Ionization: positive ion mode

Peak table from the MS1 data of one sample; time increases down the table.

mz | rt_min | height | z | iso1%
100.269 | 7.14 | 7.2e0 | - | -
252.856 | 7.14 | 7.1e0 | - | -
298.857 | 7.16 | 1.9e1 | - | -
155.964 | 7.16 | 1.5e1 | - | -
103.961 | 7.18 | 1.1e1 | - | -
146.955 | 7.18 | 1.1e1 | - | -
100.759 | 7.18 | 6.1e0 | - | -
111.518 | 7.19 | 1.7e1 | - | -
253.849 | 7.19 | 8.1e0 | - | -
163.038 | 7.21 | 2.3e1 | - | -
183.924 | 7.21 | 1.7e1 | - | -
133.931 | 7.21 | 1.1e1 | - | -
103.965 | 7.21 | 1.0e1 | - | -
111.968 | 7.23 | 1.2e1 | - | -
101.097 | 7.23 | 1.2e1 | - | -
174.960 | 7.23 | 5.1e0 | - | -
185.986 | 7.26 | 2.2e1 | - | -
391.283 | 7.26 | 1.3e1 | - | -
128.031 | 7.26 | 1.0e1 | - | -
108.909 | 7.26 | 6.1e0 | - | -
108.515 | 7.28 | 1.8e1 | - | -
117.931 | 7.28 | 1.8e1 | - | -
303.846 | 7.30 | 1.2e1 | - | -
109.513 | 7.30 | 9.1e0 | - | -
106.909 | 7.30 | 7.1e0 | - | -
297.082 | 7.31 | 1.6e1 | - | -
252.856 | 7.33 | 7.1e0 | - | -
236.935 | 7.35 | 1.2e1 | - | -
110.953 | 7.36 | 8.0e0 | - | -
178.992 | 7.38 | 2.5e1 | - | -
181.927 | 7.38 | 2.2e1 | - | -
112.514 | 7.38 | 6.1e0 | - | -
149.022 | 7.40 | 7.1e0 | - | -
437.103 | 7.40 | 5.1e0 | - | -
119.958 | 7.41 | 2.1e1 | - | -
260.892 | 7.41 | 9.7e0 | - | -
165.981 | 7.41 | 9.1e0 | - | -
171.147 | 7.41 | 9.1e0 | - | -
101.407 | 7.41 | 5.1e0 | - | -
156.966 | 7.43 | 1.7e1 | - | -
121.957 | 7.43 | 9.1e0 | - | -
262.967 | 7.43 | 8.1e0 | - | -
188.426 | 7.43 | 7.1e0 | - | -
231.047 | 7.43 | 7.1e0 | - | -
179.069 | 7.43 | 6.1e0 | - | -
142.989 | 7.45 | 2.4e1 | - | -
223.984 | 7.45 | 1.0e1 | - | -
329.827 | 7.45 | 8.1e0 | - | -
142.996 | 7.47 | 2.4e1 | - | -
147.951 | 7.47 | 2.2e1 | - | -
109.965 | 7.47 | 1.9e1 | - | -
135.926 | 7.47 | 6.1e0 | - | -
322.989 | 7.48 | 1.5e1 | - | -
116.964 | 7.48 | 1.5e1 | - | -
281.049 | 7.48 | 1.0e1 | - | -
127.039 | 7.48 | 9.1e0 | - | -
124.957 | 7.50 | 1.4e1 | - | -
102.093 | 7.52 | 7.8e0 | - | -
145.926 | 7.53 | 2.1e1 | - | -
241.884 | 7.53 | 1.8e1 | - | -
297.080 | 7.57 | 2.0e1 | - | -
391.277 | 7.57 | 1.3e1 | - | -
374.130 | 7.57 | 1.1e1 | - | -
258.885 | 7.57 | 9.1e0 | - | -
100.144 | 7.57 | 8.6e0 | - | -
188.976 | 7.57 | 7.1e0 | - | -
178.991 | 7.60 | 2.3e1 | - | -
116.967 | 7.60 | 1.9e1 | - | -
291.884 | 7.60 | 1.9e1 | - | -
223.990 | 7.60 | 1.2e1 | - | -
158.003 | 7.62 | 1.7e1 | - | -
243.882 | 7.64 | 2.3e1 | - | -
126.966 | 7.64 | 2.1e1 | - | -
298.859 | 7.64 | 1.4e1 | - | -
110.975 | 7.67 | 1.9e1 | - | -
149.932 | 7.67 | 1.7e1 | - | -
111.520 | 7.69 | 2.2e1 | - | -
146.957 | 7.69 | 9.1e0 | - | -
113.014 | 7.69 | 8.1e0 | - | -
267.900 | 7.70 | 1.9e1 | - | -
159.965 | 7.70 | 1.4e1 | - | -
259.860 | 7.70 | 1.1e1 | - | -
331.833 | 7.70 | 8.1e0 | - | -
250.861 | 7.72 | 1.4e1 | - | -
103.963 | 7.72 | 1.3e1 | - | -
258.893 | 7.72 | 1.1e1 | - | -
108.514 | 7.74 | 1.8e1 | - | -
147.951 | 7.74 | 1.4e1 | - | -
254.853 | 7.74 | 8.0e0 | - | -
102.011 | 7.74 | 7.1e0 | - | -
161.967 | 7.75 | 1.1e1 | - | -
116.970 | 7.77 | 1.5e1 | - | -
142.953 | 7.79 | 1.3e1 | - | -
108.909 | 7.81 | 1.1e1 | - | -
300.849 | 7.81 | 9.1e0 | - | -
146.949 | 7.82 | 1.1e1 | - | -
133.929 | 7.82 | 1.1e1 | - | -
100.132 | 7.82 | 7.1e0 | - | -
128.031 | 7.82 | 7.1e0 | - | -
297.085 | 7.86 | 1.9e1 | - | -
189.925 | 7.86 | 1.6e1 | - | -
155.003 | 7.86 | 1.6e1 | - | -
211.429 | 7.86 | 1.0e1 | - | -
174.955 | 7.86 | 1.0e1 | - | -
161.973 | 7.87 | 1.1e1 | - | -
178.991 | 7.91 | 2.4e1 | - | -
127.967 | 7.91 | 6.1e0 | - | -
155.000 | 7.94 | 1.7e1 | - | -
245.882 | 7.94 | 1.5e1 | - | -
109.511 | 7.94 | 7.1e0 | - | -
102.504 | 7.96 | 1.6e1 | - | -
119.959 | 7.98 | 2.0e1 | - | -
124.960 | 7.98 | 1.6e1 | - | -
179.988 | 7.98 | 4.1e0 | - | -
185.921 | 7.99 | 2.5e1 | - | -
250.861 | 7.99 | 1.4e1 | - | -
159.960 | 8.01 | 2.0e1 | - | -
153.125 | 8.01 | 1.4e1 | - | -
113.013 | 8.01 | 1.1e1 | - | -
102.010 | 8.03 | 1.2e1 | - | -
291.886 | 8.03 | 1.0e1 | - | -
100.152 | 8.03 | 9.8e0 | - | -
176.965 | 8.03 | 7.9e0 | - | -
102.093 | 8.03 | 6.1e0 | - | -
236.935 | 8.04 | 8.9e0 | - | -
108.515 | 8.09 | 2.0e1 | - | -
284.909 | 8.09 | 7.1e0 | - | -
100.078 | 8.11 | 1.6e1 | - | -
161.967 | 8.11 | 1.0e1 | - | -
149.989 | 8.11 | 8.1e0 | - | -
108.963 | 8.13 | 2.3e1 | - | -
135.925 | 8.13 | 5.6e0 | - | -
128.028 | 8.15 | 1.0e1 | - | -
185.926 | 8.16 | 2.2e1 | - | -
109.968 | 8.16 | 1.8e1 | - | -
186.917 | 8.16 | 1.0e1 | - | -
106.905 | 8.16 | 8.1e0 | - | -
250.865 | 8.18 | 1.7e1 | - | -
133.933 | 8.18 | 7.4e0 | - | -
171.149 | 8.20 | 1.0e1 | - | -
244.892 | 8.20 | 6.0e0 | - | -
153.959 | 8.21 | 2.0e1 | - | -
267.896 | 8.21 | 1.4e1 | - | -
100.952 | 8.23 | 2.2e1 | - | -
165.985 | 8.23 | 1.1e1 | - | -
100.438 | 8.23 | 7.1e0 | - | -
270.865 | 8.23 | 6.7e0 | - | -
124.958 | 8.25 | 1.9e1 | - | -
158.002 | 8.25 | 1.8e1 | - | -
267.891 | 8.25 | 1.7e1 | - | -
245.880 | 8.25 | 1.5e1 | - | -
293.880 | 8.25 | 1.3e1 | - | -
185.986 | 8.26 | 2.3e1 | - | -
142.962 | 8.26 | 1.8e1 | - | -
202.419 | 8.26 | 7.1e0 | - | -
133.929 | 8.28 | 1.0e1 | - | -
100.774 | 8.28 | 6.1e0 | - | -
297.076 | 8.30 | 2.3e1 | - | -
301.843 | 8.30 | 1.0e1 | - | -
181.926 | 8.31 | 2.4e1 | - | -
244.885 | 8.31 | 7.3e0 | - | -
111.522 | 8.33 | 1.3e1 | - | -
255.851 | 8.33 | 6.1e0 | - | -
102.506 | 8.35 | 1.9e1 | - | -
101.074 | 8.35 | 1.6e1 | - | -
156.991 | 8.35 | 1.2e1 | - | -
179.070 | 8.35 | 9.3e0 | - | -
113.015 | 8.37 | 1.5e1 | - | -
111.971 | 8.37 | 9.1e0 | - | -
100.565 | 8.37 | 5.1e0 | - | -
159.966 | 8.38 | 1.8e1 | - | -
156.968 | 8.38 | 1.6e1 | - | -
110.976 | 8.38 | 1.3e1 | - | -
102.009 | 8.38 | 1.2e1 | - | -
174.954 | 8.38 | 1.1e1 | - | -
297.869 | 8.38 | 9.1e0 | - | -
161.971 | 8.38 | 9.1e0 | - | -
241.879 | 8.40 | 2.1e1 | - | -
223.983 | 8.40 | 1.5e1 | - | -
147.954 | 8.40 | 1.2e1 | - | -
295.889 | 8.40 | 1.0e1 | - | -
252.853 | 8.40 | 1.0e1 | - | -
221.080 | 8.40 | 6.1e0 | - | -
126.968 | 8.42 | 2.3e1 | 1 | 13
181.924 | 8.42 | 2.2e1 | - | -
183.923 | 8.42 | 1.8e1 | - | -
109.965 | 8.42 | 1.5e1 | - | -
291.882 | 8.42 | 1.1e1 | - | -
128.029 | 8.42 | 1.0e1 | - | -
116.967 | 8.43 | 1.7e1 | - | -
181.123 | 8.43 | 1.5e1 | - | -
281.046 | 8.45 | 1.5e1 | - | -
313.904 | 8.45 | 1.4e1 | - | -
156.995 | 8.45 | 1.2e1 | - | -
244.892 | 8.45 | 8.1e0 | - | -
100.302 | 8.45 | 7.8e0 | - | -
153.127 | 8.47 | 1.7e1 | - | -
297.084 | 8.47 | 1.6e1 | - | -
252.859 | 8.47 | 1.2e1 | - | -
149.027 | 8.47 | 1.2e1 | - | -
100.232 | 8.47 | 6.1e0 | - | -
149.935 | 8.48 | 2.2e1 | - | -
109.970 | 8.48 | 1.6e1 | - | -
110.982 | 8.50 | 1.0e1 | - | -
109.512 | 8.50 | 9.1e0 | - | -
179.993 | 8.50 | 5.1e0 | - | -
119.961 | 8.54 | 1.7e1 | - | -
185.980 | 8.54 | 1.7e1 | - | -
155.006 | 8.54 | 1.4e1 | - | -
224.052 | 8.54 | 7.1e0 | - | -
101.329 | 8.54 | 6.2e0 | - | -
155.002 | 8.55 | 1.5e1 | - | -
109.966 | 8.57 | 1.7e1 | - | -
188.977 | 8.57 | 9.1e0 | - | -
335.825 | 8.57 | 5.1e0 | - | -
171.148 | 8.59 | 8.1e0 | - | -
258.882 | 8.60 | 1.6e1 | - | -
116.972 | 8.60 | 1.5e1 | - | -
266.899 | 8.60 | 9.1e0 | - | -
111.520 | 8.62 | 2.2e1 | - | -
176.961 | 8.62 | 6.1e0 | - | -
241.883 | 8.64 | 2.1e1 | - | -
178.993 | 8.65 | 2.5e1 | - | -
306.893 | 8.65 | 1.3e1 | - | -
102.958 | 8.65 | 1.2e1 | - | -
100.081 | 8.65 | 5.1e0 | - | -
110.977 | 8.67 | 1.3e1 | - | -
189.927 | 8.69 | 2.2e1 | - | -
185.984 | 8.69 | 1.7e1 | - | -
158.001 | 8.69 | 1.5e1 | - | -
291.884 | 8.69 | 1.4e1 | - | -
159.969 | 8.71 | 1.6e1 | - | -
155.005 | 8.72 | 2.1e1 | - | -
298.852 | 8.72 | 1.6e1 | - | -
128.030 | 8.72 | 1.0e1 | - | -
110.973 | 8.74 | 2.1e1 | - | -
126.969 | 8.74 | 1.2e1 | - | -
443.746 | 8.74 | 1.0e1 | - | -
149.934 | 8.76 | 2.3e1 | - | -
252.857 | 8.76 | 1.1e1 | - | -
112.961 | 8.77 | 2.4e1 | - | -
183.927 | 8.77 | 1.7e1 | - | -
301.858 | 8.79 | 1.3e1 | - | -
161.970 | 8.79 | 9.1e0 | - | -
284.911 | 8.79 | 8.8e0 | - | -
146.958 | 8.79 | 8.1e0 | - | -
181.927 | 8.81 | 2.4e1 | - | -
244.890 | 8.81 | 1.1e1 | - | -
293.877 | 8.81 | 1.1e1 | - | -
223.985 | 8.83 | 1.0e1 | - | -
102.017 | 8.83 | 9.6e0 | - | -
241.883 | 8.84 | 2.2e1 | - | -
156.986 | 8.84 | 1.5e1 | - | -
211.425 | 8.84 | 1.4e1 | - | -
250.857 | 8.84 | 1.2e1 | - | -
183.965 | 8.84 | 1.0e1 | - | -
186.922 | 8.84 | 1.0e1 | - | -
103.964 | 8.86 | 1.1e1 | - | -
102.968 | 8.86 | 7.4e0 | - | -
183.921 | 8.88 | 2.0e1 | - | -
153.956 | 8.91 | 2.2e1 | - | -
130.963 | 8.93 | 2.0e1 | - | -
306.880 | 8.93 | 1.5e1 | - | -
155.000 | 8.94 | 1.8e1 | - | -
153.124 | 8.94 | 1.6e1 | - | -
185.983 | 8.96 | 1.6e1 | - | -
241.880 | 8.98 | 2.0e1 | - | -
663.201 | 8.98 | 1.0e1 | - | -
108.515 | 8.99 | 1.9e1 | - | -
299.863 | 8.99 | 1.6e1 | - | -
161.977 | 8.99 | 9.1e0 | - | -
158.005 | 9.01 | 1.3e1 | - | -
304.849 | 9.01 | 1.2e1 | - | -
211.430 | 9.01 | 1.0e1 | - | -
100.769 | 9.03 | 8.1e0 | - | -
113.015 | 9.05 | 1.0e1 | - | -
100.156 | 9.05 | 7.1e0 | - | -
165.979 | 9.05 | 5.1e0 | - | -
471.238 | 9.06 | 2.1e1 | - | -
313.897 | 9.06 | 1.5e1 | - | -
155.964 | 9.06 | 6.1e0 | - | -
130.968 | 9.08 | 2.4e1 | - | -
183.921 | 9.08 | 1.8e1 | - | -
177.053 | 9.08 | 1.7e1 | - | -
101.101 | 9.08 | 1.3e1 | - | -
200.998 | 9.08 | 1.3e1 | - | -
171.143 | 9.08 | 7.1e0 | - | -
101.398 | 9.08 | 4.2e0 | - | -
698.246 | 9.10 | 1.2e1 | - | -
267.898 | 9.10 | 1.2e1 | - | -
287.838 | 9.10 | 6.1e0 | - | -
124.956 | 9.11 | 1.5e1 | - | -
301.853 | 9.11 | 1.3e1 | - | -
100.404 | 9.11 | 1.0e1 | - | -
100.838 | 9.11 | 6.3e0 | - | -
245.876 | 9.13 | 1.5e1 | - | -
106.908 | 9.13 | 7.1e0 | - | -
270.876 | 9.13 | 5.1e0 | - | -
189.920 | 9.15 | 1.0e1 | - | -
149.932 | 9.16 | 1.7e1 | - | -
304.844 | 9.16 | 1.2e1 | - | -
121.959 | 9.16 | 8.1e0 | - | -
146.959 | 9.16 | 6.1e0 | - | -
235.012 | 9.18 | 1.6e1 | - | -
204.973 | 9.18 | 1.2e1 | - | -
155.005 | 9.18 | 1.1e1 | - | -
223.049 | 9.20 | 1.9e1 | - | -
370.166 | 9.20 | 1.6e1 | - | -
204.977 | 9.20 | 1.5e1 | - | -
174.963 | 9.20 | 1.4e1 | - | -
100.432 | 9.20 | 1.4e1 | - | -
144.961 | 9.20 | 1.1e1 | - | -
543.007 | 9.20 | 1.1e1 | - | -
356.098 | 9.20 | 8.5e0 | - | -
440.090 | 9.20 | 8.1e0 | - | -
101.248 | 9.20 | 5.1e0 | - | -
355.102 | 9.22 | 2.4e1 | - | -
178.989 | 9.22 | 2.3e1 | - | -
237.002 | 9.22 | 1.7e1 | - | -
303.864 | 9.22 | 1.4e1 | - | -
425.134 | 9.23 | 2.4e1 | - | -
415.132 | 9.23 | 1.9e1 | - | -
124.961 | 9.23 | 1.7e1 | - | -
306.892 | 9.23 | 1.4e1 | - | -
128.031 | 9.23 | 1.3e1 | - | -
223.986 | 9.25 | 1.3e1 | - | -
297.080 | 9.27 | 2.4e1 | - | -
288.286 | 9.28 | 2.2e1 | - | -
102.095 | 9.28 | 1.3e1 | - | -
250.860 | 9.32 | 1.3e1 | - | -
244.882 | 9.32 | 5.9e0 | - | -
119.955 | 9.34 | 1.7e1 | - | -
281.047 | 9.34 | 1.2e1 | - | -
313.901 | 9.34 | 1.2e1 | - | -
211.425 | 9.34 | 1.1e1 | - | -
284.910 | 9.34 | 9.1e0 | - | -
242.280 | 9.34 | 7.1e0 | - | -
181.924 | 9.35 | 2.5e1 | - | -
153.958 | 9.35 | 2.0e1 | - | -
126.967 | 9.35 | 1.7e1 | - | -
119.960 | 9.37 | 2.1e1 | - | -
156.964 | 9.37 | 1.3e1 | - | -
161.969 | 9.37 | 1.1e1 | - | -
102.506 | 9.39 | 1.6e1 | - | -
110.974 | 9.39 | 1.4e1 | - | -
100.417 | 9.39 | 9.1e0 | - | -
133.931 | 9.39 | 9.1e0 | - | -
155.970 | 9.40 | 1.2e1 | - | -
155.000 | 9.40 | 1.2e1 | - | -
149.932 | 9.42 | 2.2e1 | - | -
391.285 | 9.44 | 1.4e1 | - | -
313.896 | 9.44 | 9.1e0 | - | -
146.953 | 9.44 | 7.7e0 | - | -
241.881 | 9.45 | 2.3e1 | - | -
101.323 | 9.45 | 8.1e0 | - | -
179.069 | 9.47 | 8.1e0 | - | -
301.856 | 9.51 | 1.2e1 | - | -
102.010 | 9.51 | 7.6e0 | - | -
171.142 | 9.51 | 7.1e0 | - | -
189.924 | 9.52 | 1.9e1 | - | -
258.891 | 9.52 | 1.5e1 | - | -
109.512 | 9.52 | 1.0e1 | - | -
242.881 | 9.52 | 9.2e0 | - | -
178.985 | 9.54 | 2.1e1 | - | -
102.507 | 9.54 | 2.0e1 | - | -
185.982 | 9.54 | 1.7e1 | - | -
111.519 | 9.54 | 1.5e1 | - | -
272.879 | 9.54 | 8.1e0 | - | -
113.013 | 9.56 | 1.5e1 | - | -
108.909 | 9.56 | 9.1e0 | - | -
135.932 | 9.56 | 7.7e0 | - | -
100.561 | 9.57 | 6.1e0 | - | -
112.963 | 9.59 | 2.3e1 | - | -
297.083 | 9.59 | 1.8e1 | - | -
184.925 | 9.61 | 2.4e1 | - | -
244.882 | 9.61 | 1.4e1 | - | -
155.002 | 9.62 | 1.4e1 | - | -
293.885 | 9.62 | 1.0e1 | - | -
149.023 | 9.62 | 6.6e0 | - | -
161.974 | 9.62 | 6.1e0 | - | -
245.876 | 9.64 | 1.9e1 | - | -
183.920 | 9.64 | 1.4e1 | - | -
195.991 | 9.64 | 7.1e0 | - | -
101.740 | 9.64 | 6.1e0 | - | -
102.952 | 9.64 | 6.1e0 | - | -
128.030 | 9.66 | 9.1e0 | - | -
181.928 | 9.68 | 2.4e1 | - | -
153.958 | 9.68 | 1.9e1 | - | -
118.960 | 9.69 | 1.2e1 | - | -
124.961 | 9.71 | 1.4e1 | - | -
103.960 | 9.71 | 1.1e1 | - | -
109.512 | 9.73 | 1.1e1 | - | -
295.892 | 9.73 | 1.0e1 | - | -
313.904 | 9.74 | 1.5e1 | - | -
110.017 | 9.74 | 9.1e0 | - | -
102.007 | 9.76 | 9.8e0 | - | -
179.068 | 9.78 | 8.1e0 | - | -
211.430 | 9.78 | 8.1e0 | - | -
100.819 | 9.78 | 6.6e0 | - | -
272.888 | 9.78 | 4.1e0 | - | -
